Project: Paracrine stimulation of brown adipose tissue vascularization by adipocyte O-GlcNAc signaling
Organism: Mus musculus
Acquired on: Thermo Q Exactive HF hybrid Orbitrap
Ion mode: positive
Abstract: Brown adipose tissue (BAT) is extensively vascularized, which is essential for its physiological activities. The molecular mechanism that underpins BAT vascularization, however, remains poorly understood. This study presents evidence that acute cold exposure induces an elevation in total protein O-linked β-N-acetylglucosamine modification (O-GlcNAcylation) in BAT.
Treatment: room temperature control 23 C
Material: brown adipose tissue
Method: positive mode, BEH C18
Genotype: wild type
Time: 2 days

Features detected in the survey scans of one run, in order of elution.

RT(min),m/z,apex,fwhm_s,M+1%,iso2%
9.78,129.0912,3.2e5,187,-,-
9.78,279.0935,3.0e5,7,-,-
9.79,210.1102,1.6e6,4,-,-
9.79,365.1998,8.3e5,4,-,-
9.79,600.4665,6.1e5,2,-,-
9.79,398.3627,6.1e5,3,-,-
9.80,339.1624,4.9e6,3,14,12
9.80,172.1334,3.9e6,4,10,-
9.80,337.2048,1.6e6,4,24,-
9.80,321.2273,1.3e6,3,-,-
9.80,188.1283,1.2e6,4,-,-
9.80,333.1714,1.2e6,3,-,-
9.80,614.4099,1.2e6,3,-,-
9.80,605.4524,9.8e5,2,-,-
9.80,170.1177,8.2e5,5,-,-
9.80,617.5113,8.0e5,3,35,-
9.80,561.4879,6.1e5,2,-,-
9.80,591.4960,4.8e5,3,-,-
9.80,178.1076,4.0e5,4,-,-
9.80,147.1170,3.9e5,4,-,-
9.80,463.2822,3.7e5,3,-,-
9.80,107.0856,3.6e5,9,-,-
9.80,485.2641,3.1e5,3,-,-
9.80,293.2472,3.0e5,5,-,-
9.80,362.1909,3.0e5,3,-,-
9.81,308.2946,3.7e6,4,23,-
9.81,303.2168,3.3e6,3,12,15
9.81,615.4063,2.5e6,3,41,14
9.81,395.2557,2.1e6,2,-,-
9.81,245.2264,1.9e6,3,24,-
9.81,351.2205,1.3e6,3,-,-
9.81,583.4575,1.2e6,3,40,-
9.81,111.1170,1.0e6,15,-,-
9.81,76.0758,9.9e5,5,-,-
9.81,225.1851,9.9e5,3,-,-
9.81,179.1432,9.1e5,3,-,-
9.81,366.1850,9.0e5,4,-,-
9.81,94.8190,8.9e5,2,-,-
9.81,185.1538,8.5e5,3,-,-
9.81,199.1695,8.3e5,3,-,-
